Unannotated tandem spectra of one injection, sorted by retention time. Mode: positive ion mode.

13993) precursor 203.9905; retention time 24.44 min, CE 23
Top:
202.0776,203.9906
Mid:
61.9864,134.8323

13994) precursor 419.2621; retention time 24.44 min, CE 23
Top:
202.0779
High:
54.1466,155.9875
Mid:
53.3506,57.8870,58.2921,69.1426,71.6758,78.2984,108.0399,131.6204,177.6965

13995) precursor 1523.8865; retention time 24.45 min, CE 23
Top:
202.0781
High:
153.5761,218.8103,222.6029,236.7117,266.7855,282.6559,516.3920,524.1320,550.9489,683.1135,689.2854
Mid:
266.8245

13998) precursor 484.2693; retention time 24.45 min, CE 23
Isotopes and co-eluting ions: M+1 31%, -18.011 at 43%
Top:
202.0778
High:
203.0811,484.2762
Mid:
67.0996,72.0447,178.2256,236.9623,319.3239

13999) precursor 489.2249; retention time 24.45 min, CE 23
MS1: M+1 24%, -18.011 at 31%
Top:
489.2247
High:
202.0778
Mid:
203.0832,418.9958,450.0615

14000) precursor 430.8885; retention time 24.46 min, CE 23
Top:
202.0774
High:
361.0255
Mid:
50.0328,59.9928,258.2497

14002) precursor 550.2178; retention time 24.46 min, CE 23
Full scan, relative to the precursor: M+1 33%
Top:
202.0772
High:
226.9479
Mid:
63.8955,137.8603,153.1303

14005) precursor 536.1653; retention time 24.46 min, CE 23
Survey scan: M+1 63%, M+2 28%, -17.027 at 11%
Top:
202.0776,299.0622
High:
281.0521,415.0375,503.1068
Mid:
68.9933,527.6393

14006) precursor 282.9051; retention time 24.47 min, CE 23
Top:
202.0776
Mid:
117.1511

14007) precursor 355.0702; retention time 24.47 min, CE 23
Top:
202.0774
Mid:
50.7747,52.5164,56.8659,59.6951,65.6248,79.7737,79.8325,86.6429,93.4566,126.7890,138.2266,209.8839,252.5937,297.4465

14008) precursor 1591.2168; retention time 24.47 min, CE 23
Top:
202.0780
High:
211.3223,759.8992
Mid:
194.9895,201.5401,237.6664,282.1132,375.7833,410.8336,428.9009

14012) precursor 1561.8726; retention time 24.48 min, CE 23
Top:
202.0782
High:
154.9167,158.6314,202.9788,203.0848,252.0506,362.5016,476.2992,693.7013
Mid:
157.9961,326.1195,386.0904

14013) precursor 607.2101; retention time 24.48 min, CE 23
Top:
202.0774
Mid:
75.0006,75.0261,128.8947,154.0706,470.8892,475.4309

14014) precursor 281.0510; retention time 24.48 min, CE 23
Top:
202.0777
High:
281.0516
Mid:
201.8735,266.7844

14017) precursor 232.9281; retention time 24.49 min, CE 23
Top:
202.0776
High:
204.8903
Mid:
56.0167,64.0453,130.8778,162.9329,232.9269

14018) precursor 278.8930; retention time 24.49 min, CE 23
Top:
202.0777
Mid:
64.9272,76.9635,84.9000,104.8667,142.0782,157.9414

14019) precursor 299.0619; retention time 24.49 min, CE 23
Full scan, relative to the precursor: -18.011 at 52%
Top:
202.0778
High:
225.1267,299.0621
Mid:
84.9464,164.9260,203.0819,242.1571,245.7196,276.0473

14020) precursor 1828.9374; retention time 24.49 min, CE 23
Top:
202.0780
Mid:
210.4703,253.4129,263.4450,383.6029,451.2389,558.1641,663.3586,672.0649,1077.2825,1243.0780

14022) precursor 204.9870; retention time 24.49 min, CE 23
Top:
204.9870
High:
202.0776
Mid:
109.8478,150.0592

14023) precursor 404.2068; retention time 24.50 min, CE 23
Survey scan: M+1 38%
Top:
202.0778
Mid:
104.8226,112.7237,140.7638,295.3385

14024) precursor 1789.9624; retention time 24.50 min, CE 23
Top:
202.0780
Mid:
174.0567,191.8338,237.3459,289.2078,304.8911,322.2274,360.8130,383.0519

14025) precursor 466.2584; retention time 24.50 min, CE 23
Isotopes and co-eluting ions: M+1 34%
Top:
202.0782
Mid:
82.9878,97.0935,102.9804,143.1189,305.2045,454.4033

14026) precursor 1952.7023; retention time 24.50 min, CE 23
Top:
202.0778
Mid:
154.4859,181.5266,214.0771,215.9439,227.7989,682.0250,693.3522,732.0333,738.8431

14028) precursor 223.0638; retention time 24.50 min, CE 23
Top:
223.0637
High:
202.0777
Mid:
89.9323,111.8717,130.0329,203.0814

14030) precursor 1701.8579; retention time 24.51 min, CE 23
Top:
202.0782
High:
769.5035,1205.8362,1386.3550
Mid:
152.9210,159.6761,204.4222,253.7079,273.6028,276.9331,400.5469,710.9163,1193.3114

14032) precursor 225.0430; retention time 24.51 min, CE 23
Top:
202.0779,225.0430
Mid:
70.9798,220.8846

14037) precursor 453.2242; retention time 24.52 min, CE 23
Top:
202.0779,453.2251
Mid:
53.0846,103.0170,159.0805,236.2498,247.8962

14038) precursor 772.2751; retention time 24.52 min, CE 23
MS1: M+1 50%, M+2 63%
Top:
202.0781
High:
88.9781,107.9667,152.0078,159.8350,239.0943,500.3041,683.8217,748.0646

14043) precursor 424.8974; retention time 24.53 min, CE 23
Top:
202.0776
Mid:
134.9637,203.0849,345.1778

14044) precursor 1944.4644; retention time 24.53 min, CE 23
Top:
202.0779
Mid:
163.3302,168.6056,179.9100,258.6040,302.0373,307.8796,541.9060,1014.6387,1103.6659,1157.2017,1489.0353,1548.9906

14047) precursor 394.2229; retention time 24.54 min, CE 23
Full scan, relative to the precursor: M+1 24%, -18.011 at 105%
Top:
202.0780
Mid:
52.8987,64.8960,84.0282,88.9781,93.9326,116.0750,272.1088,328.9743

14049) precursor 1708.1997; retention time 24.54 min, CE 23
Top:
202.0772
High:
153.2233,172.7742,261.0004,370.6595,483.1105,639.9046

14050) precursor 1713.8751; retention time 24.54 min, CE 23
Top:
202.0784
High:
159.1424,167.8213,190.1139,198.9609,206.5583,228.9822,235.3162,249.7542,256.1925,285.0709,292.4121,321.5153,332.6188,348.0836,1046.7736,1448.6635,1631.8878,1647.8075

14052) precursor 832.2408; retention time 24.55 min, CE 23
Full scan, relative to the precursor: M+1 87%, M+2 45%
Top:
355.0698
High:
202.0775,299.0618
Mid:
102.1015,130.9212,221.0846,239.0954,281.0508,359.0289,415.0383,429.0883,472.6557,503.1031,551.3856,601.7347,647.6491

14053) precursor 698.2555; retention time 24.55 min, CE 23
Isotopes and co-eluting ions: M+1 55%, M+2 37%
Top:
202.0777,221.0845,295.1035
High:
239.0952,369.1221,590.5140
Mid:
203.0832,238.9462,261.7816,283.0302,370.9214,545.5077,652.0212

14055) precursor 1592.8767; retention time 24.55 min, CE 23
Top:
202.0783
High:
445.2719,521.8068
Mid:
165.2422,433.2975,683.0747,910.5367,1182.5920

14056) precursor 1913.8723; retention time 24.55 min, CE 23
Top:
202.0779
Mid:
255.4081,373.7057,421.7297,481.2652,540.5024,588.9251,628.4885,694.5923,749.0038,863.8209,870.0905,1421.8987

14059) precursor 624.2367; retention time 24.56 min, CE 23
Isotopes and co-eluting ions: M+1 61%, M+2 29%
Top:
202.0776
High:
203.0814,221.0845,239.0952,295.1034,369.1230
Mid:
81.9809,383.9906,419.9480,425.3746,616.1931

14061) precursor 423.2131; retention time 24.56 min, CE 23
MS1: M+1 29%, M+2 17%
Top:
423.2142
High:
202.0780
Mid:
78.0868,89.0525,141.0677,318.7758,413.0559

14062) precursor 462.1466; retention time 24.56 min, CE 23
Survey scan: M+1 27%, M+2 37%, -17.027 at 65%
Top:
202.0780
Mid:
182.1830,267.9185,300.8662

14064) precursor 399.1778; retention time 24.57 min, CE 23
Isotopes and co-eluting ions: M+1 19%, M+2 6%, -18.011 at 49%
Top:
399.1777
Mid:
202.0777
Low:
103.8713,127.1500,143.0813,146.0401,329.2213

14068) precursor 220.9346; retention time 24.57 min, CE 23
Top:
90.9767,202.0778
Mid:
49.9218,148.0772,181.9999

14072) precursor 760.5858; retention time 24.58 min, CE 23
Top:
299.0621,505.1065
High:
184.0739,202.0781,239.0955,281.0514,300.0625,301.0600,355.0706,357.0684,359.0286,360.0308,415.0360,417.0356,429.0886,430.0900,431.0881,504.1076
Mid:
149.0447,225.0436,356.0719,503.1061

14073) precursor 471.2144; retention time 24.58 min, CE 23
Top:
202.0776,471.2146
Mid:
68.0673,90.1079,127.9624,203.0818,256.2316

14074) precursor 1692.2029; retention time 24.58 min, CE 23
Top:
202.0776
Mid:
153.2308,157.2903,196.0782,202.1949,230.4481,243.1912,253.3376,279.5049,539.4930,1010.9362,1232.0090,1465.9921,1583.9777,1688.7841

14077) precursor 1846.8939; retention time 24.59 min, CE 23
Top:
202.0781
High:
948.5059,1249.4873,1692.4586
Mid:
284.8808,297.2652,539.6297,1754.6957

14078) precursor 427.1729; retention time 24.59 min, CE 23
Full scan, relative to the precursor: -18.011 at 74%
Top:
202.0776,427.1721
Mid:
103.8979,152.8194,337.3403

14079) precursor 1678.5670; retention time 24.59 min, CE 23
Top:
202.0780
High:
164.8972,337.0834,363.9399,681.8415,733.6279,1235.1239,1379.6313
Mid:
219.8322

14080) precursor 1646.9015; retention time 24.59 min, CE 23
Top:
202.0779
High:
150.7325,251.7031,442.3417,534.3804,629.0365,1630.7146,1634.6177
Mid:
178.8112,551.0361

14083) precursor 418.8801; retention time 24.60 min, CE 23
Top:
202.0777
Mid:
138.8282,203.0842,282.9063,350.8930

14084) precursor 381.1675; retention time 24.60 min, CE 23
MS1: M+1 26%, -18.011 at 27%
Top:
381.1671
Mid:
50.9369,59.9739,69.0540,108.1398,120.9516,202.0782,245.2966,343.8041,371.6877

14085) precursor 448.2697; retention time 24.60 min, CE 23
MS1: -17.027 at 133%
Top:
202.0777
Mid:
110.9229,119.0634,129.0042,134.1434,302.0599,329.9969,358.2753

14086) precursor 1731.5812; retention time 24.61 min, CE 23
Top:
202.0777
High:
203.0825,277.8878,413.4762,438.4439,811.2980,1365.3741,1482.8008
Mid:
336.9885

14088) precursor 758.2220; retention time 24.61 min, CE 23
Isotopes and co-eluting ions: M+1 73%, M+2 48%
Top:
299.0617,429.0885
High:
281.0509,355.0701,359.0287,415.0366,503.1067
Mid:
149.0451,167.0560,202.0777,221.0847,225.0441,239.0952,295.1030,341.0187,758.2229
Low:
80.9478,184.0739,300.0634,369.1236,427.2400,513.5771

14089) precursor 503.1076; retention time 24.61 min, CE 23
Top:
202.0781,299.0628,415.0376
High:
167.0553
Mid:
55.0284,68.9700,96.0295,106.0906,117.9952,149.0448,205.1923,223.9913,281.0524,297.2555,320.7215,369.6761,499.6850

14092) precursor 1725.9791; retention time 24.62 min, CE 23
Top:
202.0780
High:
202.0894,203.0824,1342.9712
Mid:
178.0402,212.7088,217.0045,240.6385,378.7366,1177.1697

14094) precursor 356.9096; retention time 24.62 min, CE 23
Top:
202.0779
High:
75.0103,203.0854,306.6918
Mid:
76.0317,81.9508,91.0572,122.9874,180.0738

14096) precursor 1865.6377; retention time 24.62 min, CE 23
Top:
202.0784
High:
559.2634,1724.7565
Mid:
306.0070,566.2468,789.7510,898.1748

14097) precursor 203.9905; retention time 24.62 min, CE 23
Top:
202.0775,203.9906
Mid:
73.9962,88.9780,93.0651,99.8946

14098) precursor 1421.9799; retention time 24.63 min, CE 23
Top:
202.0780,1421.9830
High:
181.0471,207.2196,1213.8214,1213.9899,1292.0424
Mid:
245.9506,434.2838,444.7946,555.2520,638.3163,1214.9338

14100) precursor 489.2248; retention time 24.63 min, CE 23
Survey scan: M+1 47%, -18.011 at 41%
Top:
489.2250
Mid:
53.0036,80.0242,80.9096,142.0627,180.9535,202.0778,370.2213

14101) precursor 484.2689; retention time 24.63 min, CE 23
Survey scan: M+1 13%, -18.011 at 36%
Top:
202.0773
High:
353.0277,484.2761
Mid:
200.1272,204.2427,263.2879,284.8833,476.3235

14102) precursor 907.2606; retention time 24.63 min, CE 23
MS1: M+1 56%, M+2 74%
Top:
202.0782
High:
116.0714,119.8751,171.9870,213.1236,355.0695,539.5853,574.6635,619.3111

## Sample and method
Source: Homo sapiens
Instrument: Thermo Orbitrap Exploris 240
Material: cultured fibroblast cells
Treatment: HCMV infection (TB40/E-GFP)
Time: 24 hours post infection
Strain: HFF-hTERT fibroblasts
Project: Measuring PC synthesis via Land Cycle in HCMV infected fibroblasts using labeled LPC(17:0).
